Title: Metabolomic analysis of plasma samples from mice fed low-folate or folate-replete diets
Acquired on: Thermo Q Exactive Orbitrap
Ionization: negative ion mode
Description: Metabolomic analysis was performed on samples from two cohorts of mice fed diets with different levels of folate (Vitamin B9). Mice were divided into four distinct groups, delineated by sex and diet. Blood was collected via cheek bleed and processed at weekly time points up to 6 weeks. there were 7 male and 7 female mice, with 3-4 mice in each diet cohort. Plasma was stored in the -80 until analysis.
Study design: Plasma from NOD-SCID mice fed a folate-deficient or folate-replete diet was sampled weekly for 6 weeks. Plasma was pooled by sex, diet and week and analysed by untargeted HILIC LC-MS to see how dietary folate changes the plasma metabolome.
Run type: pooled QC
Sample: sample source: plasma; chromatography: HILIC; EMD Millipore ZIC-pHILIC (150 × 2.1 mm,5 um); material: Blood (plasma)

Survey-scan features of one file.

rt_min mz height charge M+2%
1.80 241.182 2.1e5 - -
1.80 221.155 1.6e5 - -
1.82 199.171 7.2e5 1 -
1.82 500.279 2.6e5 1 -
1.82 606.343 2.6e5 1 -
1.82 239.166 2.1e5 - -
1.84 584.359 2.0e6 1 7
1.84 604.327 1.1e6 1 -
1.84 628.329 5.8e5 1 -
1.84 524.279 2.8e5 1 -
1.84 299.027 2.6e5 1 13
1.86 434.240 2.0e5 - -
1.86 185.155 1.8e5 - -
1.88 437.269 4.7e5 - -
1.88 619.292 1.8e5 1 -
1.90 580.328 3.0e6 1 -
1.90 435.253 6.3e5 1 -
1.90 452.279 2.6e5 1 -
1.90 476.279 2.6e5 - -
1.90 457.237 1.9e5 - -
1.91 556.328 4.8e6 1 6
1.91 582.344 1.4e6 1 -
1.91 433.237 7.3e5 - -
1.91 494.326 2.1e5 - -
1.91 480.311 1.9e5 - -
1.91 253.145 1.4e5 - -
1.93 230.997 3.3e6 1 4
1.93 157.124 2.5e6 1 -
1.93 165.041 1.9e6 1 6
1.93 409.237 1.2e6 1 4
1.93 171.139 1.1e6 1 -
1.93 149.010 2.8e5 - -
1.93 169.124 2.5e5 - -
1.93 459.253 2.2e5 - -
1.93 498.290 2.1e5 1 -
1.93 166.041 2.0e5 - -
1.93 554.312 1.4e5 1 -
1.95 151.040 3.9e5 1 -
1.95 114.936 3.2e5 - -
1.97 165.092 5.5e5 1 -
1.97 167.108 1.4e5 - -
1.99 321.045 5.9e5 1 5
1.99 221.082 1.3e5 - -
2.01 143.108 1.7e6 1 -
2.01 155.108 1.6e5 - -
2.03 121.030 3.0e5 - -
2.03 245.049 2.2e5 1 -
2.05 307.065 1.7e5 1 -
2.05 200.130 1.7e5 - -
2.09 242.177 2.7e6 1 -
2.09 225.008 2.7e5 - -
2.09 198.114 2.5e5 - -
2.11 250.055 4.8e5 1 -
2.13 129.092 1.5e6 1 -
2.13 514.285 7.1e5 1 3
2.13 187.008 2.7e5 - -
2.13 302.027 2.6e5 - -
2.15 171.103 3.2e5 1 -
2.15 228.161 3.2e5 - -
2.17 153.020 2.3e5 - -
2.17 283.192 1.4e5 - -
2.19 94.981 3.4e6 - -
2.19 115.077 1.5e6 1 -
2.19 129.056 1.5e6 1 -
2.19 300.182 6.8e5 1 -
2.19 407.281 4.2e5 1 -
2.19 309.102 4.0e5 1 -
2.19 172.098 3.3e5 - -
2.19 214.145 3.0e5 - -
2.19 257.176 1.9e5 - -
2.19 474.148 1.6e5 1 -
2.19 185.028 1.4e5 - -
2.19 443.157 1.4e5 - -
2.19 242.140 1.4e5 - -
2.19 241.145 1.3e5 - -
2.21 216.088 7.2e5 1 -
2.21 170.046 2.8e5 - -
2.21 128.036 2.5e5 - -
2.23 172.958 8.3e5 - -
2.23 194.906 3.6e5 - -
2.23 206.083 2.0e5 - -
2.25 80.965 2.8e5 - -
2.27 139.007 5.4e5 1 -
2.29 129.056 9.8e5 - -
2.29 172.958 9.1e5 - -
2.35 166.055 3.3e6 - -
2.45 172.992 6.9e6 1 5
2.53 94.981 3.4e6 - -
2.57 91.022 6.8e5 - -
2.63 192.067 3.1e5 - -
2.75 94.981 3.4e6 - -
2.82 115.040 3.7e5 1 -
2.86 91.022 3.8e5 - -
2.88 188.987 6.3e5 1 5
3.02 172.958 8.1e5 - -
3.08 172.958 8.6e5 - -
3.08 121.030 5.5e5 1 -
3.08 217.018 1.5e5 - -
3.20 117.056 1.6e5 - -
3.22 186.114 5.6e5 1 -
3.34 80.965 2.3e5 - -
3.38 94.981 3.4e6 - -
3.44 202.052 4.3e5 1 -
3.44 376.017 1.4e5 1 -
3.46 124.992 2.9e5 - -
3.48 94.981 3.4e6 - -
3.54 183.067 1.0e6 1 -
3.54 139.077 1.6e5 1 -
3.64 114.937 2.8e5 - -
3.66 172.958 8.3e5 - -
3.76 172.958 8.2e5 - -
3.89 91.022 3.8e5 - -
3.91 279.996 2.8e5 1 9
3.97 91.022 3.6e5 - -
4.01 94.981 3.6e6 - -
4.01 204.067 3.5e5 1 -
4.05 212.003 1.4e7 1 5
4.07 94.981 3.6e6 - -
4.07 121.030 2.8e5 - -
4.07 463.946 1.6e5 1 12
4.09 79.957 1.6e5 - -
4.11 172.098 2.3e5 1 -
4.13 103.040 2.1e5 - -
4.17 179.035 2.7e5 1 -
4.23 103.040 3.7e5 1 -
4.23 298.914 1.7e5 - -
4.25 198.955 2.3e5 - -
4.27 146.909 2.7e5 - -
4.37 172.958 8.2e5 - -
4.39 128.036 2.2e5 - -
4.43 87.009 5.9e5 - -
4.57 94.981 3.5e6 - -
4.63 128.036 4.5e5 1 -
4.63 218.104 2.5e5 - -
4.63 348.043 1.5e5 1 -
4.71 91.022 3.8e5 - -
4.73 80.965 2.6e5 - -
4.89 172.958 9.1e5 - -
4.89 114.936 3.0e5 - -
4.97 166.018 5.9e5 - -
4.99 338.038 3.8e5 1 -
5.01 80.965 2.6e5 - -
5.03 164.072 1.9e6 1 1
5.05 166.018 6.3e5 1 4
5.05 348.065 1.6e5 1 -
5.07 94.981 3.6e6 - -
5.07 174.099 8.4e5 - -
5.12 181.051 3.7e5 1 -
5.16 91.022 3.6e5 - -
5.20 196.029 1.5e5 - -
5.24 94.981 3.6e6 - -
5.24 91.022 4.1e5 - -
5.32 103.040 3.0e5 1 -
5.50 89.025 1.0e6 - -
5.50 396.866 1.6e5 - -
5.50 474.844 1.5e5 1 -
5.66 89.025 2.7e7 1 -
5.68 304.053 2.6e5 1 -
5.70 130.088 3.3e6 1 -
5.70 137.105 5.6e5 - -
5.70 214.833 2.0e5 - -
5.72 89.025 3.7e7 1 1
5.72 212.835 1.7e5 - -
5.72 192.999 1.7e5 - -
5.74 187.042 5.4e6 1 1
5.74 270.976 1.8e6 - -
5.74 186.046 1.3e6 1 25
5.74 288.987 4.6e5 - -
5.74 269.980 4.6e5 - -
5.74 336.899 4.4e5 - -
5.74 348.954 3.5e5 1 11
5.74 196.867 2.1e5 - -
5.74 366.964 2.1e5 1 12
5.76 194.869 2.4e5 - -
5.76 271.975 1.7e5 1 -
5.76 115.021 1.5e5 - -
5.78 94.981 3.8e6 - -
5.80 221.013 1.4e5 - -
5.84 89.025 2.6e7 - -
5.84 94.981 3.7e6 - -
5.84 121.030 2.8e5 - -
5.86 91.022 3.6e5 - -
5.88 105.936 2.5e5 - -
5.90 103.040 2.1e5 - -
6.00 94.981 3.7e6 - -
6.14 137.105 5.1e5 - -
6.14 304.053 1.9e5 1 -
6.18 267.074 9.1e5 1 -
6.18 135.032 1.7e5 - -
6.20 114.937 2.7e5 - -
6.22 94.981 3.6e6 - -
6.30 148.044 6.8e5 - -
6.34 107.934 1.4e5 - -
6.36 128.036 2.3e6 1 -
6.36 111.020 1.4e5 - -
6.38 302.001 4.9e5 - -
6.38 322.010 4.7e5 - -
6.38 155.010 1.7e5 - -
6.40 148.044 7.9e5 1 5
6.40 91.022 4.1e5 - -
